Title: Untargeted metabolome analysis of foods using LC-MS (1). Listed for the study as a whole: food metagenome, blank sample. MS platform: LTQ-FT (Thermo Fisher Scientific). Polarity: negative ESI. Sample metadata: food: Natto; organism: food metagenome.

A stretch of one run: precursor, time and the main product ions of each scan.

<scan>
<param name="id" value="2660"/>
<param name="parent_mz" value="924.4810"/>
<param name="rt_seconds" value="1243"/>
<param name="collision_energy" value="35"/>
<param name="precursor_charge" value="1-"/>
<mz>880.5617 881.5029 862.5396 637.4861 863.5931 906.4849</mz>
<height>100 41 4 3 3 2</height>
</scan>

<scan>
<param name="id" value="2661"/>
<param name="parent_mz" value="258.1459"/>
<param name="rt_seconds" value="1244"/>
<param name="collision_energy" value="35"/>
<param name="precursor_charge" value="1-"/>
<mz>129.9987 241.1768 197.1753 240.0959 196.1160 214.2237 126.9806 185.1721 186.0541</mz>
<height>100 37 23 12 10 7 3 2 2</height>
</scan>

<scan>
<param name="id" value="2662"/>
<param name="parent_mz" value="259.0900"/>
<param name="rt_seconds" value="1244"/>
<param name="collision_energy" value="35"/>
<mz>181.0094 130.0029 241.0903 128.0931 197.1994 196.0856 215.1421 240.1490 131.0930 242.1560</mz>
<height>100 88 58 17 14 8 7 5 5 4</height>
</scan>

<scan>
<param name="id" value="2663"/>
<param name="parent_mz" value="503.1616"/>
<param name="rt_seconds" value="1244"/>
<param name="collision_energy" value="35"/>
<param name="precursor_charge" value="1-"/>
<mz>484.3484 485.2416 459.3698 458.3705 341.1167 472.3720 443.0604 486.2520 373.2772 388.2674</mz>
<height>100 74 19 17 14 13 13 11 11 10</height>
</scan>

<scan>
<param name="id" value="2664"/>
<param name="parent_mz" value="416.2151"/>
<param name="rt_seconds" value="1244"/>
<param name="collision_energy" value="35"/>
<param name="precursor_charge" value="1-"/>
<mz>372.2791 399.2507 386.2935 373.3221 387.2487 315.2352 398.2508 330.2416 312.2967 297.2074</mz>
<height>100 48 28 19 19 17 15 15 12 6</height>
</scan>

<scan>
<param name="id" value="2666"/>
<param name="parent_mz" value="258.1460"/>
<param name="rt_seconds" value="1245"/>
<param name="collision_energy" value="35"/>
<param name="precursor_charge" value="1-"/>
<mz>129.9861 241.1882 197.2030 196.1667 240.1865 214.2499 126.9751 186.0894</mz>
<height>100 44 23 14 13 6 3 2</height>
</scan>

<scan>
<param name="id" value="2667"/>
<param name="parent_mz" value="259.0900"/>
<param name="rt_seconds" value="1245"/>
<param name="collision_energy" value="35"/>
<mz>181.0304 129.9942 241.1293 127.9765 197.1552 215.1163 196.1341 131.0477 242.1938 87.8906</mz>
<height>100 83 60 19 15 8 5 4 3 2</height>
</scan>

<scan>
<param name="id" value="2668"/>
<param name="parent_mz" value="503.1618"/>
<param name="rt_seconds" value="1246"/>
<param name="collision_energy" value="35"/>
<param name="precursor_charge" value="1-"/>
<mz>485.2513 484.3483 443.0453 472.5768 341.1863 459.3211 383.2213 486.4026 473.4554 458.2281</mz>
<height>100 77 26 23 22 21 17 16 11 10</height>
</scan>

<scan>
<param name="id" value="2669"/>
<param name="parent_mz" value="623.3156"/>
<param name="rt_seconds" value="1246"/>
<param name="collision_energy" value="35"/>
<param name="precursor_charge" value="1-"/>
<mz>606.3906 469.3394 607.3816 468.3488 470.3483 495.4001 562.3102 487.4681 451.3553</mz>
<height>100 31 21 11 5 4 4 2 2</height>
</scan>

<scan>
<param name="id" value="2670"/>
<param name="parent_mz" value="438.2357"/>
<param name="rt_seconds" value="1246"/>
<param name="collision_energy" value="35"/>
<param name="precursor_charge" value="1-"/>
<mz>420.2967 242.1626 421.3924 224.1519 198.1923 180.1374</mz>
<height>100 7 7 5 5 2</height>
</scan>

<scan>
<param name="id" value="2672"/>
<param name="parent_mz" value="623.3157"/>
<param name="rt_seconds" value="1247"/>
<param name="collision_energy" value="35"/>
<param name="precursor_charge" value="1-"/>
<mz>606.3583 469.3334 607.3928 468.3324 470.3077 495.4623 562.4434 451.4321 487.4777 341.2797</mz>
<height>100 35 28 12 6 5 4 2 2 2</height>
</scan>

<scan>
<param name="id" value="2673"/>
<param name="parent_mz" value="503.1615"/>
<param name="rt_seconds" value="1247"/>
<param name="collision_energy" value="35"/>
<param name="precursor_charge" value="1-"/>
<mz>485.3301 484.3209 472.2572 459.3856 341.1531 486.3585 458.3380 473.3756 373.2994 388.3381</mz>
<height>100 85 35 34 21 19 18 16 14 14</height>
</scan>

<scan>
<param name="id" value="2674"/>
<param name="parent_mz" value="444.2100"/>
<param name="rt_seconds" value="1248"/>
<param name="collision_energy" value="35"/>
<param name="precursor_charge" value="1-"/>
<mz>315.2672 328.2452 425.2170 413.2420 426.3857 414.3567 240.1024 329.3122 258.1789 399.2697</mz>
<height>100 77 61 56 40 31 16 15 9 9</height>
</scan>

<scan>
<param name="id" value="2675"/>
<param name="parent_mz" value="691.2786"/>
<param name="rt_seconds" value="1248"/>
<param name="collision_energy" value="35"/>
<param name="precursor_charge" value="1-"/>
<mz>503.0671 383.1578 672.3362 673.4295 442.9476 341.0514 646.3130 647.3425 413.0094 628.3814</mz>
<height>100 96 89 77 68 64 31 23 22 17</height>
</scan>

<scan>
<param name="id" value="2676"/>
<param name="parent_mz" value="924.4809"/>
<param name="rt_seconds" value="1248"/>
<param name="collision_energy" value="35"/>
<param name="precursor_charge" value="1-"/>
<mz>881.5695 882.4925 880.8096 863.5494 864.6166 907.4839 638.4801 908.4649</mz>
<height>100 73 12 4 3 3 3 3</height>
</scan>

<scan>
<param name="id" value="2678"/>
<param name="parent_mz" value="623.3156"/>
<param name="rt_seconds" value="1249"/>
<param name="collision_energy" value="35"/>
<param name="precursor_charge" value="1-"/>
<mz>606.3787 469.3844 607.3881 468.4425 470.4230 562.4861 495.4322 340.3181 487.3837 451.3687</mz>
<height>100 30 23 14 6 5 4 3 3 2</height>
</scan>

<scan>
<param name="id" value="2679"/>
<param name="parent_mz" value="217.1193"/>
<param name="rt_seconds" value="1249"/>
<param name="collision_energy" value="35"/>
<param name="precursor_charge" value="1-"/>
<mz>187.0792 199.1221</mz>
<height>100 2</height>
</scan>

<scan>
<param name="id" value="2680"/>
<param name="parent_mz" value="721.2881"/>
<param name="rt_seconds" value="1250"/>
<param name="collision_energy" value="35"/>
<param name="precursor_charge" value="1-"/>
<mz>623.4147 383.2419 702.3380 703.4553 341.0156 442.8929 502.9965 217.1987 485.0817 412.9933</mz>
<height>100 64 38 38 33 30 29 10 7 6</height>
</scan>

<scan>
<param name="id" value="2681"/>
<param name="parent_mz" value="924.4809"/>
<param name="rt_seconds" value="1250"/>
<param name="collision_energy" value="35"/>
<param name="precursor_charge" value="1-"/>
<mz>882.5019 881.5326 880.7343 864.4946 863.5037 908.4925 638.4648</mz>
<height>100 82 9 5 4 4 3</height>
</scan>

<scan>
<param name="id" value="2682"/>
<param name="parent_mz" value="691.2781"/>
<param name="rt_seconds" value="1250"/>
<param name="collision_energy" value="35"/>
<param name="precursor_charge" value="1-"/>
<mz>383.2403 503.2587 442.9144 673.3159 672.3958 341.1176 502.4905 646.4402 628.4070 485.1525</mz>
<height>100 85 71 68 56 46 24 13 11 8</height>
</scan>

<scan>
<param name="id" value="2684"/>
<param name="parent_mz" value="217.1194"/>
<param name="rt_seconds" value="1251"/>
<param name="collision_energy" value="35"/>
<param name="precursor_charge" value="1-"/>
<mz>187.0320</mz>
<height>100</height>
</scan>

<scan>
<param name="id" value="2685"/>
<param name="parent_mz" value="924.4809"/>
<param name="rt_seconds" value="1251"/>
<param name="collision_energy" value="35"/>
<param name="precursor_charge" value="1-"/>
<mz>882.6240 881.6400 880.8644 864.5790 908.7016 638.4052</mz>
<height>100 37 6 6 4 3</height>
</scan>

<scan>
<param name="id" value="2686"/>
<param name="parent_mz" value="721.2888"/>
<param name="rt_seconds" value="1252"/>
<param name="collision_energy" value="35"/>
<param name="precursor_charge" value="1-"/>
<mz>623.3973 383.1646 702.3948 703.3755 340.9870 443.0833 503.1180 412.8224 217.1635 677.4200</mz>
<height>100 52 42 38 30 26 21 8 5 4</height>
</scan>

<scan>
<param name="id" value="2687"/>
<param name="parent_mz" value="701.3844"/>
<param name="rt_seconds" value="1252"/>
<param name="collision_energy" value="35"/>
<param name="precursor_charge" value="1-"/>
<mz>683.3863 639.4490</mz>
<height>100 3</height>
</scan>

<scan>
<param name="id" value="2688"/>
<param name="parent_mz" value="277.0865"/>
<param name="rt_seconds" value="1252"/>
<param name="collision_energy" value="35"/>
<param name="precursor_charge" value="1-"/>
<mz>259.1526 128.0347 147.9967</mz>
<height>100 5 5</height>
</scan>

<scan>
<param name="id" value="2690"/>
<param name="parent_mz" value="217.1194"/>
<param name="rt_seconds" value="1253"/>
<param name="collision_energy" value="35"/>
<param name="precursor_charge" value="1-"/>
<mz>187.0399 199.0762</mz>
<height>100 2</height>
</scan>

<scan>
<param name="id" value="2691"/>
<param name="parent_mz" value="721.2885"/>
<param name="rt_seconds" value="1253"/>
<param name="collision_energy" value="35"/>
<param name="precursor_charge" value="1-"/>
<mz>623.3659 383.2758 702.3621 703.4367 443.1619 341.0345 503.1301 217.2082 412.9787 684.4201</mz>
<height>100 47 35 35 26 26 22 7 7 4</height>
</scan>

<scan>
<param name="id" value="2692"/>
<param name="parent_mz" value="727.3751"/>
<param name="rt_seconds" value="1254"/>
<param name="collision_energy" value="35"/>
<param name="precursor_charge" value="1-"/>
<mz>709.3301 665.3795 683.4575 682.5658 535.3535 571.3822 623.3977 499.3528 710.2282</mz>
<height>100 66 66 4 3 3 3 3 2</height>
</scan>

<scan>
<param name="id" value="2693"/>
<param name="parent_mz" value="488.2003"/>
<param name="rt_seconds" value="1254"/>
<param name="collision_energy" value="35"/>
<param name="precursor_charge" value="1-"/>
<mz>470.2986 453.2293 469.3986 471.2357 452.2212 435.2047 314.1404 444.3713 355.2871 443.2788</mz>
<height>100 58 33 33 22 17 9 7 7 5</height>
</scan>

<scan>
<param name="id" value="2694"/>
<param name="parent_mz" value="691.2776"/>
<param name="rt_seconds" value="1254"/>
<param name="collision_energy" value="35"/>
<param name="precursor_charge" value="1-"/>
<mz>503.0546 672.3651 383.1868 673.2939 341.1146 443.0248 646.5010 412.7690 647.3608 628.3801</mz>
<height>100 96 86 78 75 66 28 24 19 13</height>
</scan>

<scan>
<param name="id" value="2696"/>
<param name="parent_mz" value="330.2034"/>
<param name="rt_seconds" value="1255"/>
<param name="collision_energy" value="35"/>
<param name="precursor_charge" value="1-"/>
<mz>286.1807 229.1423 300.1974</mz>
<height>100 6 2</height>
</scan>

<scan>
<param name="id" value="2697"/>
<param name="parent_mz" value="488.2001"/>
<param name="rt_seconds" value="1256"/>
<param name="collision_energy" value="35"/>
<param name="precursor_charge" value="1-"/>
<mz>470.2926 453.2177 471.2509 469.4304 435.2078 452.1920 314.1805 355.1841 338.1848 443.3747</mz>
<height>100 61 32 25 21 20 10 7 6 5</height>
</scan>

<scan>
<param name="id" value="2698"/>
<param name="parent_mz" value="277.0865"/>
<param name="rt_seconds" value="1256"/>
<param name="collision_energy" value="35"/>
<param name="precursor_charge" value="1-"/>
<mz>259.0677 148.0294 127.9942</mz>
<height>100 4 4</height>
</scan>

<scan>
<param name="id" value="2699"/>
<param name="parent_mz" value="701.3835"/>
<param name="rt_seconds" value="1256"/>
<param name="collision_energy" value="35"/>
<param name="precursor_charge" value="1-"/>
<mz>683.3675 639.2896</mz>
<height>100 3</height>
</scan>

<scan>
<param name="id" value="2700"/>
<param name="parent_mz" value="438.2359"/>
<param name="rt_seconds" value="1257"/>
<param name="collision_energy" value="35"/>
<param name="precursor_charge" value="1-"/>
<mz>420.3039 242.1499 421.2961 198.1558 224.1151 180.1029</mz>
<height>100 7 5 4 4 2</height>
</scan>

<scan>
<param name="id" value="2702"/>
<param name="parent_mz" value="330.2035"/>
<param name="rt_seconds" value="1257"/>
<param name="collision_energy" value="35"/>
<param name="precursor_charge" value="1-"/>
<mz>286.2056 229.2100 300.2578</mz>
<height>100 8 2</height>
</scan>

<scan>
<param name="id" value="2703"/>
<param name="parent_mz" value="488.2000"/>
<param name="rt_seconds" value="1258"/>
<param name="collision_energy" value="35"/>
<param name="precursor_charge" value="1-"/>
<mz>470.3004 453.2572 471.2464 469.3522 435.1916 452.2630 355.2469 314.2057 338.1860 242.1799</mz>
<height>100 59 36 23 23 19 8 6 5 5</height>
</scan>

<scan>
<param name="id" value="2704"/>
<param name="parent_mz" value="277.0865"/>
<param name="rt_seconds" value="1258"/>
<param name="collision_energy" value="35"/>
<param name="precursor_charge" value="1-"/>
<mz>259.0591 127.9398 148.0136</mz>
<height>100 5 4</height>
</scan>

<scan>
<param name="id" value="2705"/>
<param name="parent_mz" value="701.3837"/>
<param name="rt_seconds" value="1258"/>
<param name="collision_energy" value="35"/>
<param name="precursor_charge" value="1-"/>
<mz>683.3781 639.5040</mz>
<height>100 3</height>
</scan>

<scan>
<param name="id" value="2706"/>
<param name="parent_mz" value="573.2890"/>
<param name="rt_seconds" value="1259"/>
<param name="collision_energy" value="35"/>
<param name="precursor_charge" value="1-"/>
<mz>555.2953 511.3687 529.5052 556.2543</mz>
<height>100 4 4 3</height>
</scan>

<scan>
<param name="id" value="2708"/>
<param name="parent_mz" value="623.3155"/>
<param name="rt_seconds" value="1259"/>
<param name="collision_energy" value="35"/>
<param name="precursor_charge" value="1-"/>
<mz>605.3895 468.3293 494.3460 561.4295 486.4341 339.2711 450.3515</mz>
<height>100 42 5 3 3 3 2</height>
</scan>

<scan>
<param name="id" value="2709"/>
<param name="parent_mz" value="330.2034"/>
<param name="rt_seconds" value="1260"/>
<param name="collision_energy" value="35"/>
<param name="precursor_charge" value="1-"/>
<mz>286.2110 229.2686 300.2319</mz>
<height>100 7 3</height>
</scan>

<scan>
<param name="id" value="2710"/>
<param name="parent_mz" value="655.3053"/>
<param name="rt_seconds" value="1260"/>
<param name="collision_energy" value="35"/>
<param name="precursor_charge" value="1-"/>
<mz>637.3251 521.2726 441.3222 503.3729</mz>
<height>100 8 5 3</height>
</scan>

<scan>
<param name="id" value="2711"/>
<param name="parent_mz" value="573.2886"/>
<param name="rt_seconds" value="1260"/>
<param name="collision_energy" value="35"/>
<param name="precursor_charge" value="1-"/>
<mz>555.3730 554.6310 511.3878 529.3775 556.2866</mz>
<height>100 14 5 4 3</height>
</scan>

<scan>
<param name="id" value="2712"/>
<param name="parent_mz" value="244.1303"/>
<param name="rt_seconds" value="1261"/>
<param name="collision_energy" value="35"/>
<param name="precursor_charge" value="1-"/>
<mz>227.0719 130.0793 112.9785 226.0767 210.0981 200.1515</mz>
<height>100 58 26 16 14 4</height>
</scan>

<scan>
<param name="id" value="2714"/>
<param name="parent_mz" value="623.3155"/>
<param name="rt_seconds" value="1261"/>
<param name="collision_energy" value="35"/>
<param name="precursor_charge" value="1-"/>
<mz>605.3884 468.3777 561.5105 450.2852 494.3876 486.3198 339.2368 340.2770</mz>
<height>100 46 5 4 4 4 2 2</height>
</scan>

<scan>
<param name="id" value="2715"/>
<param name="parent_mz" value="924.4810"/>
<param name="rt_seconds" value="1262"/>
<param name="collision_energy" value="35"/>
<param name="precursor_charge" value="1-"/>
<mz>880.4955 862.5227 637.4264 906.4898</mz>
<height>100 4 3 2</height>
</scan>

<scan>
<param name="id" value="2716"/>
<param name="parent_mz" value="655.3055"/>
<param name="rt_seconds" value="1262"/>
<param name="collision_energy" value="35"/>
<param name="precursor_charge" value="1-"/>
<mz>637.3431 521.3503 441.3096 503.2604</mz>
<height>100 8 6 2</height>
</scan>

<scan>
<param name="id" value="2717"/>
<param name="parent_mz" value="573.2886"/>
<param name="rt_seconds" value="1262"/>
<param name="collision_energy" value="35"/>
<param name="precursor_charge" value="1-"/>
<mz>555.3509 554.6641 511.3550 529.3506 556.4068 537.3348</mz>
<height>100 16 6 5 3 2</height>
</scan>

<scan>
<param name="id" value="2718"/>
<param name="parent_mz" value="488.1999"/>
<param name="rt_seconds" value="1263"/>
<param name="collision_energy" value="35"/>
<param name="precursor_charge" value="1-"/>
<mz>470.2537 471.2617 453.2455 454.2625 472.3175 452.2560 435.1790 436.2623 355.2594 373.2859</mz>
<height>100 89 66 32 22 21 17 15 6 5</height>
</scan>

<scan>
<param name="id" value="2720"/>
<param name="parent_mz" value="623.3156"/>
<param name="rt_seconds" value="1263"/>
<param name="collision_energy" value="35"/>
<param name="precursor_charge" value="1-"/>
<mz>605.3878 468.3278 561.4282 494.4111 450.3747 339.1847 486.4404</mz>
<height>100 41 5 5 3 3 3</height>
</scan>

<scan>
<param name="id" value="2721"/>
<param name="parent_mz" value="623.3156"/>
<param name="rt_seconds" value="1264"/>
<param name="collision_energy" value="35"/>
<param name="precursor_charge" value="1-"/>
<mz>605.4218 468.3777 606.3499 469.3549 494.4863 561.4149 486.4531 450.4557 339.3341 340.2803</mz>
<height>100 43 33 9 5 5 3 3 3 2</height>
</scan>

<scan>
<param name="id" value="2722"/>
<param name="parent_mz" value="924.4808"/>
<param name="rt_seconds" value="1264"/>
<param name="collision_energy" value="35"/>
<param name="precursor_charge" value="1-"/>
<mz>880.4816 862.5303 637.4211</mz>
<height>100 5 3</height>
</scan>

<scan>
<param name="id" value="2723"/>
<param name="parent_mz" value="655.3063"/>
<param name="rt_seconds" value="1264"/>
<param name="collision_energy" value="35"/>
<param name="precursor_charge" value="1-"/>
<mz>637.3352 521.3757 441.3131 503.3123</mz>
<height>100 8 6 3</height>
</scan>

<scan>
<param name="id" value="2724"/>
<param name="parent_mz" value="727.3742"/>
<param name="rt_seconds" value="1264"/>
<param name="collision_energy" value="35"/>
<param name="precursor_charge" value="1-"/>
<mz>709.4280 665.4481 683.4839 708.8204 571.4489 535.3865 553.3744 682.3981</mz>
<height>100 62 48 16 4 3 3 2</height>
</scan>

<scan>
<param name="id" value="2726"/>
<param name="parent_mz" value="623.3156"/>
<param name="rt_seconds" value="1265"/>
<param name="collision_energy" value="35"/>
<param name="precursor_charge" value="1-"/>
<mz>605.4722 468.3865 606.3978 469.3448 494.4001 561.4538 450.3060 486.3968 339.2912 340.3421</mz>
<height>100 43 25 9 5 4 4 3 2 2</height>
</scan>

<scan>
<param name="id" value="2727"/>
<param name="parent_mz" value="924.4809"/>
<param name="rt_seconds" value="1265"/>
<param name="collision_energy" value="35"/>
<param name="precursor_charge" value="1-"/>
<mz>880.4986 862.5087 637.4641 906.4230</mz>
<height>100 4 3 2</height>
</scan>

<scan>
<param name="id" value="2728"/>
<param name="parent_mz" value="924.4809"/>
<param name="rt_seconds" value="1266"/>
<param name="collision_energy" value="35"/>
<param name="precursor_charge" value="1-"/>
<mz>880.5286 881.4870 862.5671 637.4271 906.4717 863.5688</mz>
<height>100 41 4 3 3 2</height>
</scan>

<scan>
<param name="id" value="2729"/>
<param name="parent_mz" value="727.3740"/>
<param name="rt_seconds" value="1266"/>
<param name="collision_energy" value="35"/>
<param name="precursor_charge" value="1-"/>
<mz>709.3679 665.4161 683.4124 571.4603 535.4081 553.3893</mz>
<height>100 53 39 4 2 2</height>
</scan>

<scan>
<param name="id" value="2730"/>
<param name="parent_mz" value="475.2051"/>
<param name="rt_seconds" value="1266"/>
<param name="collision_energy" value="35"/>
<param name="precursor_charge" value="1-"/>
<mz>457.2607 431.3381 456.5190 445.2654 401.3192 413.3595 388.2472 439.3881 430.2599 444.2721</mz>
<height>100 55 19 16 11 7 6 5 5 4</height>
</scan>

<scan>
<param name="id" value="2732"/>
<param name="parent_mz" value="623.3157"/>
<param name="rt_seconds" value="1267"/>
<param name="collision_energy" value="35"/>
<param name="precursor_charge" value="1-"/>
<mz>605.3774 468.3475 606.3489 469.4154 486.3887 494.3645 561.4442 450.3005 339.2728 340.2729</mz>
<height>100 44 31 9 4 4 4 3 3 2</height>
</scan>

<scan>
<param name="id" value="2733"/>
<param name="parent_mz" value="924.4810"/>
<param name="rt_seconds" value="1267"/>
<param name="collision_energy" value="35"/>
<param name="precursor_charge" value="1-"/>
<mz>880.5528 881.5013 862.6044 637.4960 906.4583</mz>
<height>100 38 4 3 2</height>
</scan>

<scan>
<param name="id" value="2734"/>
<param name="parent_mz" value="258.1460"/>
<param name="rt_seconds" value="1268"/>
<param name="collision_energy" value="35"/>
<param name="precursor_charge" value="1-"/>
<mz>130.0512 241.1496 197.1659 196.0971 240.1442 214.2552 127.0237 184.9846</mz>
<height>100 41 23 14 9 7 3 3</height>
</scan>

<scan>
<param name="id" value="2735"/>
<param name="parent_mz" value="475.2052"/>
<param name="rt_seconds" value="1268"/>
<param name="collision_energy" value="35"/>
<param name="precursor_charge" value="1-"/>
<mz>457.1931 431.2856 445.3615 401.3178 388.4283 439.2897 413.2043 344.2966 359.0649</mz>
<height>100 45 14 11 5 5 4 4 3</height>
</scan>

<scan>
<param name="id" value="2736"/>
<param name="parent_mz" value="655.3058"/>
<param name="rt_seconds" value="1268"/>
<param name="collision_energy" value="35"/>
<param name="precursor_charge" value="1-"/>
<mz>637.3713 638.3618 441.3644 521.3320 522.3526 503.3113</mz>
<height>100 40 6 6 3 3</height>
</scan>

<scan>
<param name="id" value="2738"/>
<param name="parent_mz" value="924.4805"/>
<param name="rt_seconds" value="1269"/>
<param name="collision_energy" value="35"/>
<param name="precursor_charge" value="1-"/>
<mz>880.5524 881.4950 862.5709 637.4471 863.5257 906.4044</mz>
<height>100 41 4 3 3 2</height>
</scan>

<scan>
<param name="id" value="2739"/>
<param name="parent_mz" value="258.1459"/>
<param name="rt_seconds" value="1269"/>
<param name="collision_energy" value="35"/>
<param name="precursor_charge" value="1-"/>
<mz>129.9805 241.1022 197.1956 196.1753 240.0964 214.2110 127.0495</mz>
<height>100 41 24 14 10 6 4</height>
</scan>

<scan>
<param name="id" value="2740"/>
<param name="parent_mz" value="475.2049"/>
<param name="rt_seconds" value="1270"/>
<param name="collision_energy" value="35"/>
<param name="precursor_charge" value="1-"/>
<mz>457.1896 431.2159 445.2693 401.3256 388.3192 344.1741 439.2912 413.3228 346.2629</mz>
<height>100 42 14 7 5 4 3 3 2</height>
</scan>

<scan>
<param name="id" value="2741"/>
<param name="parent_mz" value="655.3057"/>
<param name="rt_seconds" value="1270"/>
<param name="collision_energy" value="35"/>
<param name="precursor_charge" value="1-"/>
<mz>638.3445 637.3832 441.2521 521.2798 522.3726 442.3860 503.3434 504.2952</mz>
<height>100 82 7 7 6 4 4 3</height>
</scan>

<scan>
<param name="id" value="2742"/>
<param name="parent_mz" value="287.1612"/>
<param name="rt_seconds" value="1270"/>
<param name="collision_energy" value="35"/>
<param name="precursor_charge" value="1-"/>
<mz>257.1653 213.2349 211.1964</mz>
<height>100 3 2</height>
</scan>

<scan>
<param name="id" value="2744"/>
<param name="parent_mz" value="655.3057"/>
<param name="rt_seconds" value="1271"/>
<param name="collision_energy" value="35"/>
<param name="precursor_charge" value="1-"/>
<mz>637.4012 638.3492 521.3575 441.3500 503.3888 522.4534</mz>
<height>100 33 7 6 2 2</height>
</scan>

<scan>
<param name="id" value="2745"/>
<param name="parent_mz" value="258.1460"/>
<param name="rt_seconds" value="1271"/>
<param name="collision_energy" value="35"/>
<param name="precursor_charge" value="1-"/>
<mz>130.0673 241.1070 197.1710 196.1867 240.0982 214.2228 127.0066 185.0695</mz>
<height>100 45 25 12 9 6 5 2</height>
</scan>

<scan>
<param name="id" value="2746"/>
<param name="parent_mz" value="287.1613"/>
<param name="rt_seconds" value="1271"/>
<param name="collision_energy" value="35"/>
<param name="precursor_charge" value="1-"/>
<mz>257.1799 213.2154</mz>
<height>100 2</height>
</scan>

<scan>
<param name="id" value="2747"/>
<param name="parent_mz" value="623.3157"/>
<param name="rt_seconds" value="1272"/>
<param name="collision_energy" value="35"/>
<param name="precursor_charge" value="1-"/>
<mz>606.3766 469.3816 607.4089 468.4453 470.4681 495.3269 562.3964 451.4003 487.3831 340.3510</mz>
<height>100 33 24 11 6 5 5 3 3 2</height>
</scan>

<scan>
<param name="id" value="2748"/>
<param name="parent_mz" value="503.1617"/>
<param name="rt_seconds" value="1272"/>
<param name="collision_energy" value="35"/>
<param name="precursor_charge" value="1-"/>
<mz>484.2890 485.2878 459.3028 458.3281 486.3599 341.1409 472.2514 388.3050 373.2456 260.3141</mz>
<height>100 97 27 25 23 19 18 16 15 13</height>
</scan>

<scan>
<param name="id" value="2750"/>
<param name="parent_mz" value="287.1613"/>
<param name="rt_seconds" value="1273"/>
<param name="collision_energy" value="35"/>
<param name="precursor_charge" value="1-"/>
<mz>257.1411 213.1890 200.0682</mz>
<height>100 4 2</height>
</scan>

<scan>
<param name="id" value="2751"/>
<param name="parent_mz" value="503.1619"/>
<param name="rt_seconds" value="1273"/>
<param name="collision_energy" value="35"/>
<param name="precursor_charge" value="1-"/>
<mz>485.3647 484.2343 459.3557 458.3835 472.4105 373.2774 387.2318 442.7840 473.3542 467.3348</mz>
<height>100 89 32 23 21 19 16 14 14 13</height>
</scan>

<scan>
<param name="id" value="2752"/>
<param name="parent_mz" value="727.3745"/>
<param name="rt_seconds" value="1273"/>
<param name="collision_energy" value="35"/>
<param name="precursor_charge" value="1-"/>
<mz>709.4127 683.4050 665.4302 710.4621 666.4174 684.4125 571.4101 553.4018</mz>
<height>100 40 40 35 18 14 4 3</height>
</scan>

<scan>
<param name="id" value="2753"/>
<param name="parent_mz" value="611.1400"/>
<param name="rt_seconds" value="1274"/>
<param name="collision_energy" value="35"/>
<mz>344.1246 460.2667 593.2985 592.3152 346.0838 476.2526 567.3537 482.3243 566.3414 328.1990</mz>
<height>100 89 46 45 24 18 13 12 11 10</height>
</scan>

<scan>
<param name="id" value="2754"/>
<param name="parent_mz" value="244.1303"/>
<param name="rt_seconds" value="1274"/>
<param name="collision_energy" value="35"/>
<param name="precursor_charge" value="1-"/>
<mz>227.0543 129.9795 113.0117 226.0672 210.1162 200.1767</mz>
<height>100 52 22 14 13 6</height>
</scan>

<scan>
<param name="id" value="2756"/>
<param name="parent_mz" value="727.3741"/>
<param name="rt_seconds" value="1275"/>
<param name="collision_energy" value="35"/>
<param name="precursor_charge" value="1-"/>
<mz>709.4109 665.4446 683.4864 710.3978 666.4697 684.4542 571.3777 553.3922</mz>
<height>100 42 36 31 14 11 4 3</height>
</scan>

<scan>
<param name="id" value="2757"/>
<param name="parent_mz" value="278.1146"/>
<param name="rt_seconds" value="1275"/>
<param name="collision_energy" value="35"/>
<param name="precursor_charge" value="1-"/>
<mz>260.1281 113.8833</mz>
<height>100 2</height>
</scan>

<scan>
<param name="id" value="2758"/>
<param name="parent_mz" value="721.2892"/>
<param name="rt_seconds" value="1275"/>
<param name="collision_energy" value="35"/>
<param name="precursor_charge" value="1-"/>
<mz>703.4120 702.3328 383.2628 623.5179 341.0585 442.9230 503.1035 217.0992 592.4254 575.2713</mz>
<height>100 42 40 27 24 22 16 8 5 5</height>
</scan>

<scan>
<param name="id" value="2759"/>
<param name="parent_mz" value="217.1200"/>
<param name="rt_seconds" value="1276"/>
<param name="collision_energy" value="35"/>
<mz>187.0563</mz>
<height>100</height>
</scan>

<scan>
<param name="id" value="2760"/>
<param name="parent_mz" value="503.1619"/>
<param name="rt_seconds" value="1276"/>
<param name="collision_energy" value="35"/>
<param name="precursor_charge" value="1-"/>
<mz>484.2553 485.2910 458.3792 387.3299 459.3064 486.3919 473.2610 340.9746 373.2993 472.2739</mz>
<height>100 90 25 21 21 20 16 14 13 12</height>
</scan>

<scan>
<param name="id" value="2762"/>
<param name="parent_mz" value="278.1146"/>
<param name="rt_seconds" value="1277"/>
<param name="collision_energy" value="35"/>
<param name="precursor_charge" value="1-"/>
<mz>260.1195 114.0335</mz>
<height>100 2</height>
</scan>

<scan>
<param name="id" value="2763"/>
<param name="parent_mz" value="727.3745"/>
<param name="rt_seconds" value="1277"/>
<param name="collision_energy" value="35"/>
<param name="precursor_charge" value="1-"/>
<mz>709.3582 665.4229 683.4654 710.3803 666.4466 684.4373 571.4333 535.4186</mz>
<height>100 44 38 35 18 12 5 2</height>
</scan>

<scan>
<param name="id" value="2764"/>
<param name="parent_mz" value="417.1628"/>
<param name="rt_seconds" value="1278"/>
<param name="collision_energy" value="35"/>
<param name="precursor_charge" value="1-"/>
<mz>399.1704 372.2685 300.1636 282.1428 386.2678 373.2357 381.2422 315.2200 355.2925 387.3758</mz>
<height>100 81 17 13 12 11 7 7 4 4</height>
</scan>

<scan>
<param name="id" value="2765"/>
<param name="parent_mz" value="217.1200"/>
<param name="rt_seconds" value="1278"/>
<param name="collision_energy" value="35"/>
<mz>187.0743 199.1004</mz>
<height>100 2</height>
</scan>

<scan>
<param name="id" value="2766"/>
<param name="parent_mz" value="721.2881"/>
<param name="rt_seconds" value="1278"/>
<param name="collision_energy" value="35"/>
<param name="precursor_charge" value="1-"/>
<mz>703.4225 702.4005 383.1722 503.0752 442.9159 341.0190 623.3879 592.3231 575.3724 217.1556</mz>
<height>100 33 28 18 17 16 10 5 5 4</height>
</scan>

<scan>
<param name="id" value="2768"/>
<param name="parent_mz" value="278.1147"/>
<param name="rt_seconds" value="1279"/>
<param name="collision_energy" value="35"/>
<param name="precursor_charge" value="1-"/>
<mz>260.0943 113.9918</mz>
<height>100 2</height>
</scan>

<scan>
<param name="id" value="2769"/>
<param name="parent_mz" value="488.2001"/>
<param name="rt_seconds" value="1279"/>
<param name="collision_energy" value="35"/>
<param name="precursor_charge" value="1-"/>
<mz>470.2967 453.3053 469.3971 471.2653 452.3468 435.2072 443.4199 314.2281 355.2545 242.1587</mz>
<height>100 52 36 33 22 21 12 9 7 5</height>
</scan>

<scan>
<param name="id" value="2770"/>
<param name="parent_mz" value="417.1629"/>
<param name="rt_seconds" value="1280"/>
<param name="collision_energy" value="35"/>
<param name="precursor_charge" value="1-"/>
<mz>399.2132 372.2180 300.1392 282.1535 381.2936 398.3195 373.2875 386.2230 202.0749 315.2950</mz>
<height>100 35 21 15 10 8 7 5 4 4</height>
</scan>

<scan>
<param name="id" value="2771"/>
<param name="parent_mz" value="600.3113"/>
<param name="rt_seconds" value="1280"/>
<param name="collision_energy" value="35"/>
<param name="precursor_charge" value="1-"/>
<mz>582.3638 258.2686 381.2883</mz>
<height>100 4 3</height>
</scan>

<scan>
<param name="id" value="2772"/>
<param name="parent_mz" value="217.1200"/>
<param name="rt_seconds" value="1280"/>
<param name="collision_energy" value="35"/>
<mz>187.0424 199.0293</mz>
<height>100 3</height>
</scan>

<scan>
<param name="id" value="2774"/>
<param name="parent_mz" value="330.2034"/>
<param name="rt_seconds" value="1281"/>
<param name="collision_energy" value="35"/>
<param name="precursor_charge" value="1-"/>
<mz>286.1945 229.1826 300.3259</mz>
<height>100 7 4</height>
</scan>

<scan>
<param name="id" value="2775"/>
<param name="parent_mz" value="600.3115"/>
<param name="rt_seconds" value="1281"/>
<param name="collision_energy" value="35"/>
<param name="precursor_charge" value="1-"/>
<mz>582.2994 381.2247 258.1907</mz>
<height>100 4 2</height>
</scan>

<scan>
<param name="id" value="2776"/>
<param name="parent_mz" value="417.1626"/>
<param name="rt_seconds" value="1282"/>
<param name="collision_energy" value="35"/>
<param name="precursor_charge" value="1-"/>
<mz>399.1804 300.0361 372.3140 282.1651 381.1855 373.2778 202.0310 387.2968 171.1075 386.3796</mz>
<height>100 20 18 11 8 5 4 4 3 3</height>
</scan>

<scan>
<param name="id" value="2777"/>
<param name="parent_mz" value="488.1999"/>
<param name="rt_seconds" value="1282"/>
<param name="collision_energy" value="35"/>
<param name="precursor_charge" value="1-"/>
<mz>470.2931 453.2397 469.3151 471.3195 452.4171 435.2475 443.3662 314.2480 355.2797 284.2528</mz>
<height>100 46 41 28 22 16 14 10 6 6</height>
</scan>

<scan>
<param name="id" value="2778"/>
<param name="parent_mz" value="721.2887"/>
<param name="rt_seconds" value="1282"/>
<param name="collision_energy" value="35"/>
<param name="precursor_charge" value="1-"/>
<mz>703.3842 702.3468 383.1373 503.1358 575.3013 341.0624 443.1649 592.5354 623.3598 412.9240</mz>
<height>100 29 26 11 11 9 7 7 4 3</height>
</scan>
